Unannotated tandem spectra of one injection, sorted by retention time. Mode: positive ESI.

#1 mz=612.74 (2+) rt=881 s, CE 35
mass/charge	height
518.86	19
520.05	17
573.61	15
580.27	22
582.11	26
583.13	42
589.21	88
589.88	19
590.98	28
594.60	52
595.55	70
598.54	79
603.66	77
604.49	100

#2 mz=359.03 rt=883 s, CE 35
mass/charge	height
268.04	8
268.99	15
269.98	24
271.01	8
287.88	5
327.06	9
340.97	100
342.00	5
349.82	4
350.89	15
358.66	6

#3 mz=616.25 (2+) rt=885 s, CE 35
mass/charge	height
571.23	5
576.20	4
583.58	9
586.42	6
592.47	100
597.56	16
598.58	24
599.52	4
600.51	7
601.58	94
606.44	38
607.47	39
1193.76	4

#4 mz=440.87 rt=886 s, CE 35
mass/charge	height
158.93	82
304.80	28
326.89	24
328.00	26
347.22	17
393.28	25
397.90	18
420.36	29
422.41	18
423.19	97
423.99	100
424.90	49
432.47	77
433.49	50

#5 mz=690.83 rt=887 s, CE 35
mass/charge	height
554.20	13
555.06	15
575.60	22
576.77	40
596.86	100
614.10	10
631.13	12
633.50	27
669.81	13
670.95	14
672.41	79
673.51	34
679.17	14
681.29	15

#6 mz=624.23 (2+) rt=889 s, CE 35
mass/charge	height
579.12	16
584.74	23
593.33	33
594.15	86
594.97	13
600.16	49
602.02	17
605.16	14
606.07	36
606.88	17
609.37	100
613.39	17
614.42	41
615.41	46

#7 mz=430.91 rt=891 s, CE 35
mass/charge	height
158.95	94
210.95	6
295.04	18
316.82	10
318.92	10
320.84	15
336.96	32
341.11	38
342.04	100
343.00	51
359.57	10
412.19	15
413.04	19
414.27	11

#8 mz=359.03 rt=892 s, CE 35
mass/charge	height
268.00	9
269.05	16
269.96	24
271.09	14
287.25	5
326.97	9
340.45	7
341.05	100
342.03	6
343.03	4
350.53	18

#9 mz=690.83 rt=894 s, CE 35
mass/charge	height
553.91	20
554.88	24
576.23	26
577.03	17
596.84	100
633.44	36
645.92	15
651.85	18
660.19	28
671.78	43
672.69	83
673.48	17
679.96	22
681.32	18

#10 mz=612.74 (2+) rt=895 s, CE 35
mass/charge	height
498.93	16
518.95	17
555.56	16
574.00	20
582.41	39
583.18	39
588.87	55
589.56	77
590.76	25
594.50	32
595.38	100
598.49	87
603.58	74
604.39	96

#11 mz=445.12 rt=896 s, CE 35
mass/charge	height
218.12	30
227.12	10
298.22	13
316.28	6
330.98	10
341.01	23
351.05	8
408.41	11
409.10	7
426.28	20
426.89	62
428.88	100
435.56	15
436.30	11

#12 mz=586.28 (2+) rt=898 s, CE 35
mass/charge	height
482.34	10
493.19	7
519.75	8
528.86	100
529.46	25
556.19	14
567.59	8
568.99	15
576.62	10
577.61	62
690.31	7
882.46	9
997.57	31
998.58	12

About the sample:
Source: Homo sapiens
Acquired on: Thermo LTQ XL
Preparation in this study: Sweat pooled, frozen, lyophilized; SDS-PAGE in 2 gels (175 ug peptides or 2 ug protein), slices excised, in-gel digested, reversed-phase nanoLC-MS/MS (Easy-Spray PepMap) on LTQ XL.
Study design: In-gel proteomic characterization of pooled exercise-induced sweat to deepen coverage of the sweat protein content. Pooled sweat was separated on two SDS-PAGE gels with different loading (peptide-based vs protein-based), and gel slices were analysed.
Sample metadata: material: sweat; fraction: gel slice C; treatment: exercise on treadmill; method: gel loaded with 2ug_Protein
Study: The in-gel proteomic characterization of exercise-induced sweat - (part III)
